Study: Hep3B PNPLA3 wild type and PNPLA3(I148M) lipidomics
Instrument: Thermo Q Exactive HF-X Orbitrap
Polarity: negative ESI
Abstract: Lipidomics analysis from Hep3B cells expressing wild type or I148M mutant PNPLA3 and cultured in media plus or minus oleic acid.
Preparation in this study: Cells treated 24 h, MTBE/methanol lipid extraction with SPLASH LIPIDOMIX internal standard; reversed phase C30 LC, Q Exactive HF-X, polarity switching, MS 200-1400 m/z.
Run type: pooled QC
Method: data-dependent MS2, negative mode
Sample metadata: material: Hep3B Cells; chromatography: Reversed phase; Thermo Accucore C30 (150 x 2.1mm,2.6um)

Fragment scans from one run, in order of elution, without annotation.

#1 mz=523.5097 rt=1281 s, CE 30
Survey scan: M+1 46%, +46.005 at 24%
strong (>30%): 125.0767 137.9039 210.8527 210.8728 226.2826 302.8315 488.1990 503.0074 523.5072

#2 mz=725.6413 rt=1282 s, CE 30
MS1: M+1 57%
strong (>30%): 302.8253
medium (5-30%): 54.0056 94.8909 164.9651 175.0999 228.0964 285.2486 292.7302 669.2687

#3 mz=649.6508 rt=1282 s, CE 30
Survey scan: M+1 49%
strong (>30%): 52.9157 64.9254 143.1204 200.1976 364.7716 512.0135

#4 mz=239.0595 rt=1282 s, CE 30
strong (>30%): 195.1386 210.7938 223.0278
medium (5-30%): 62.0183 75.8896 88.0594 91.1263 100.9573 102.9557 112.9844 131.1085 164.8951 167.0905 206.9422 210.8138 223.0589

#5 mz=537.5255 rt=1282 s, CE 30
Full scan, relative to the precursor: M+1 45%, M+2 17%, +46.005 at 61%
strong (>30%): 62.0527 302.8322
medium (5-30%): 59.0127 65.9399 98.8947 440.4660 511.5967

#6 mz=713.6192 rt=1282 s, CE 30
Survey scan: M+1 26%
strong (>30%): 51.9846 58.9177 80.0832 173.0354 175.0630 203.1954 250.9812 302.8239 320.9356 352.7402 357.2139

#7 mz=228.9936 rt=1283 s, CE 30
strong (>30%): 112.9845 182.9877
medium (5-30%): 68.9946 84.9897 134.1480 196.9152

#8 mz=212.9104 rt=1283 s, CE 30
strong (>30%): 168.9885
medium (5-30%): 118.9231 212.9107
weak (<5%): 54.9087 59.9144 139.0131

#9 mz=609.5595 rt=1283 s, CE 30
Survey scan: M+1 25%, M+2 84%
strong (>30%): 57.9215 68.0648 77.9410 195.9146 302.8227 302.8420 368.8385 372.3072 409.2677 418.1838 422.2026 470.4879 511.8068 534.3370

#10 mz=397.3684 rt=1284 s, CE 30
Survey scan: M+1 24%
strong (>30%): 214.6454 397.3691
medium (5-30%): 52.3517 61.3227 66.1136 103.9823 106.7674 120.9376 180.7457

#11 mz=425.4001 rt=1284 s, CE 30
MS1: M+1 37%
strong (>30%): 73.0909 114.1283 131.1196 204.1764 239.9486 301.0025 302.8300 344.9376 425.4018

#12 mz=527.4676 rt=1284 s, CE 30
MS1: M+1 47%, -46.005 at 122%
strong (>30%): 210.8374 210.8534 527.4647
medium (5-30%): 59.9370 152.1026 210.8077 210.8211 302.8230 302.8397

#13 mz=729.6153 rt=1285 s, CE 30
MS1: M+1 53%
strong (>30%): 62.0734 302.8222 302.8436 305.3617 505.1365 558.4104 702.0343
medium (5-30%): 58.0833 84.9707 85.8872 143.0728 284.0655

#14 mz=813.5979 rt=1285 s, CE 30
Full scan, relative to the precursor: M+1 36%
strong (>30%): 79.8923 96.9866 112.9842 133.0718 244.2803 303.7167 312.2486 476.2215 511.9192 640.0276

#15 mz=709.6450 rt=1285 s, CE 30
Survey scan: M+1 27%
strong (>30%): 212.0278 212.0407
medium (5-30%): 67.8800 96.9887 110.9146 123.9527 150.1525 155.9845 189.9458 279.8691 302.8318 341.3141 355.2534 395.7914 456.0741 602.7476 670.4891

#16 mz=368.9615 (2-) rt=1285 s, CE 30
strong (>30%): 52.9704 59.4211 66.6627 93.5820 116.2262 136.8786 138.9995 157.7105 203.6985 212.0145 214.6396 214.6514 232.9863 262.3308 302.8337 378.1787 390.1194 586.8823 714.2991

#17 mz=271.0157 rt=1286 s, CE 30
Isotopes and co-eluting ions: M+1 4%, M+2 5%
strong (>30%): 112.9845
medium (5-30%): 68.9946
weak (<5%): 51.9779 52.9409 112.9392 180.0578 180.1587 255.1058

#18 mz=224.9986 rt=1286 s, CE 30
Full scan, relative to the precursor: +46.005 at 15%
strong (>30%): 111.0052 164.8942 181.0078 224.9985
medium (5-30%): 62.0626 106.0562 130.9911

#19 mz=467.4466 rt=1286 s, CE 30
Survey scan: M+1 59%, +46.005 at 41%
strong (>30%): 211.1587 211.1771 302.8359 467.4472
medium (5-30%): 158.7999 164.0484 192.7875 342.3080 344.1887

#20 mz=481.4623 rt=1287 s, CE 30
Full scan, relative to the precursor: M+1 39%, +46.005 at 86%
strong (>30%): 79.9049 128.9649 211.0788 267.0033 289.1310 302.8288 344.8770 409.3113 416.0577 481.4634

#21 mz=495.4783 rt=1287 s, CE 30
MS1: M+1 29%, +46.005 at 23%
strong (>30%): 123.0730 202.1650 210.9854 211.0106 225.2758 302.8351 461.1101

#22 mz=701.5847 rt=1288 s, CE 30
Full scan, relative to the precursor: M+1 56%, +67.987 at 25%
strong (>30%): 61.9511 101.0256 271.8292 302.8328 307.9406 435.7886 448.4868 485.7112 522.9683

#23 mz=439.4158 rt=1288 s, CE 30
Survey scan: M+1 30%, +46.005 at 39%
strong (>30%): 59.0127 63.0529 78.0943 225.0291 302.8215 302.8414 439.4157

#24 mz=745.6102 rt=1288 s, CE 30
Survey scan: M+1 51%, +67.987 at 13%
strong (>30%): 67.9365 110.0599 113.9981 246.8397 283.2827 302.8338 303.3615 408.1201 582.0394 621.0932 660.3912

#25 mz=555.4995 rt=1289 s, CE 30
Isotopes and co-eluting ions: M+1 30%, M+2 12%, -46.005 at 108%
strong (>30%): 258.3001 555.4978
medium (5-30%): 61.8868 73.0102 82.1103 185.9342 195.8761 196.8480 291.1594 336.6976

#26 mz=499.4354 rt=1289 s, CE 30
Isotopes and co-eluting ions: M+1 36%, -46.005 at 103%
strong (>30%): 122.8337 165.8468 176.8024 210.9653 210.9853 302.8283 448.4031 499.4347
medium (5-30%): 100.8551 101.9155

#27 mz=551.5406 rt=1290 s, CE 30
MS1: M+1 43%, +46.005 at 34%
strong (>30%): 109.9179 123.9269 178.0701 302.8312

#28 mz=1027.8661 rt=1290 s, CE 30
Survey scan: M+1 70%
strong (>30%): 111.8502 302.8325
medium (5-30%): 112.8942 231.8394 246.8826 277.6952 351.0067 525.8179 588.5837 672.9304 714.3820 731.3128

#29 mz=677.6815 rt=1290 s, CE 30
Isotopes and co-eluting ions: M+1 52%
strong (>30%): 59.0127 62.0240 146.1049 248.8755 302.8226 302.8415 495.6956 567.1411

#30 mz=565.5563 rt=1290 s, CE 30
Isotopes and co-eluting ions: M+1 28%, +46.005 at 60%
strong (>30%): 84.0148 224.1225 302.8232 353.8834 399.3146 425.3027 532.5645
medium (5-30%): 61.0138 62.0431 271.0158

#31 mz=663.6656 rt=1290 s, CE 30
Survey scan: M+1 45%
strong (>30%): 74.0259 89.0844 302.8349 431.3949 572.3187 592.2665

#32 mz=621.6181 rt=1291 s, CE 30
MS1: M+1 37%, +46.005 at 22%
strong (>30%): 62.0301 217.7532 227.0034 234.8027 246.8721 257.1358 295.9481 300.1198 302.8185 302.8364 435.2040

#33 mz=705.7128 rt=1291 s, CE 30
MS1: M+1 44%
strong (>30%): 122.0687 175.9394 190.7716 217.7877 296.3386 302.8241 366.7690

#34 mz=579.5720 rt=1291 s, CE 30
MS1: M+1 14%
strong (>30%): 79.0406 146.9306 302.8195 302.8357 333.3917 447.5413 521.1129

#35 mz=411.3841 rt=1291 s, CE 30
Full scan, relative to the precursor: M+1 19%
strong (>30%): 59.0128 78.0353 142.1008 157.8777 187.0112 190.0159 195.9953 202.2480 302.8335 313.2603 377.7264 389.0715 411.3849

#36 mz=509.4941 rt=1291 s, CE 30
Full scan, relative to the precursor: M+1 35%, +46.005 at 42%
strong (>30%): 210.8560
medium (5-30%): 59.0127 73.8891 130.8778 262.9336 274.2399 281.0466 296.0121 302.8259 330.2420 495.2065 509.4940

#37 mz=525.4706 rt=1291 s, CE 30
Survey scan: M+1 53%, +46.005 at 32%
strong (>30%): 302.8344 509.4364
medium (5-30%): 57.9535 59.9191 82.0411 91.0208 177.1644 244.8451 260.9330 325.9857 358.8863 371.9195 431.8898

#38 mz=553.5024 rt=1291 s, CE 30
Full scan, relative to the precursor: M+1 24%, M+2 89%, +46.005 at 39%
strong (>30%): 68.9269 80.0235 91.0209 140.0295 141.9907 151.0295 210.7506 281.1319 286.8929 302.8346 422.7313 521.9089

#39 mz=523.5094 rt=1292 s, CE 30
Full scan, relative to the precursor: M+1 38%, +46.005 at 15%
strong (>30%): 211.0738 211.0859 302.8288
medium (5-30%): 59.0127 144.9127 200.0201 210.8425 210.8705 211.0566 223.8720 490.9130 523.5080

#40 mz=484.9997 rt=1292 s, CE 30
strong (>30%): 62.0484 63.0382 65.0321 82.0774 98.9071 302.8235 330.1642 332.8455 364.6563 377.0365 446.3775 450.2239

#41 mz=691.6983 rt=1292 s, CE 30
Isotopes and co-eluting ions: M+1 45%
strong (>30%): 69.0221 74.9525 302.8287 369.3472 385.3345 388.6711 401.1759 410.4392 424.9450 463.1257

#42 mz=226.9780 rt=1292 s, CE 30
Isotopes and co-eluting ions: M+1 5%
strong (>30%): 112.9844
medium (5-30%): 68.9946
weak (<5%): 130.9821 190.8582

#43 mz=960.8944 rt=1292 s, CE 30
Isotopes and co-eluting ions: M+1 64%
strong (>30%): 213.0697 213.0820 302.8305
medium (5-30%): 80.9786 167.8600 195.1773 509.6860 690.2665

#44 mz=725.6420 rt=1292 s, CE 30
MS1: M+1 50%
strong (>30%): 214.1938
medium (5-30%): 151.1482 302.8258 306.7946 360.3696 380.0808

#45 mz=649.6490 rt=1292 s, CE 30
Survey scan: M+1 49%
strong (>30%): 59.0127 302.8341 373.1499 635.9916

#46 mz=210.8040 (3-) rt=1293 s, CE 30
strong (>30%): 62.0375 72.0105 77.8903 82.5995 96.0233 112.9844 116.9960 167.1076 302.8365 337.1447
medium (5-30%): 58.0450 66.2631 99.8315 116.4933 126.8280 126.8556 149.2112 163.8105 202.4846 328.2429 473.0735

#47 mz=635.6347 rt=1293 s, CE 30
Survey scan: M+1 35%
strong (>30%): 214.9955 410.0600 417.9476
medium (5-30%): 58.0714 81.0138 165.9339 189.7895

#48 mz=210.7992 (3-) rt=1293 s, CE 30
strong (>30%): 54.7965 57.6081 69.4815 81.6342 84.8196 87.7623 91.7151 100.4313 102.3764 112.9845 142.8420 146.3973 167.1069 214.6514 214.6623 316.8720 627.5087
medium (5-30%): 91.8587 214.9840

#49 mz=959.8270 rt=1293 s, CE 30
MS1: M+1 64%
strong (>30%): 302.8327
medium (5-30%): 80.9046 108.9366 206.0367 388.9816 461.7009 704.8199 704.8936 885.7735

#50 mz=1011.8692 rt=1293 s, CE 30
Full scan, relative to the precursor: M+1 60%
strong (>30%): 214.8798 302.8252 471.0147 774.7144
medium (5-30%): 132.1145 175.1625 284.7807 370.1448 392.7865 462.9282 545.2435 606.4684 616.3752 655.5094

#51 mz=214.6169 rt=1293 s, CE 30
strong (>30%): 84.8952 134.0388 175.1709 188.0775
